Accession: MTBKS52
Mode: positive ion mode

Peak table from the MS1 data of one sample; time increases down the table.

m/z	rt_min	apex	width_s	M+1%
117.939	6.16	1.1e1	6	-
211.135	6.18	7.4e0	6	-
110.018	6.19	2.3e1	9	-
143.963	6.19	1.2e1	9	-
111.519	6.19	1.1e1	5	-
169.978	6.20	1.7e1	4	-
102.017	6.22	1.3e1	3	-
557.173	6.23	2.8e1	4	-
131.964	6.23	6.1e0	5	-
159.961	6.24	1.5e1	8	-
241.888	6.24	1.5e1	13	-
182.959	6.26	7.1e0	3	-
139.987	6.27	1.5e1	8	-
145.924	6.27	1.0e1	5	-
141.962	6.29	4.1e1	4	-
158.002	6.30	2.7e1	9	-
169.980	6.30	2.6e1	20	-
102.014	6.30	1.4e1	4	-
171.995	6.31	1.7e1	11	-
114.971	6.31	1.3e1	5	-
161.130	6.32	1.4e1	4	-
430.128	6.33	4.6e1	4	-
111.988	6.33	2.9e1	4	-
287.067	6.33	1.4e1	3	-
176.964	6.33	6.1e0	4	-
115.966	6.35	2.6e1	12	-
431.138	6.35	1.8e1	3	-
142.959	6.35	5.7e0	4	-
714.290	6.37	1.3e1	4	-
669.173	6.38	2.5e1	3	-
145.928	6.38	1.2e1	7	-
126.961	6.38	9.1e0	5	-
766.328	6.38	6.1e0	3	-
112.963	6.39	2.3e1	18	-
177.056	6.39	2.3e1	6	-
272.106	6.39	9.1e0	5	-
117.957	6.39	7.1e0	5	-
110.019	6.40	3.0e1	11	-
600.342	6.43	1.1e1	3	-
778.217	6.44	2.4e1	4	-
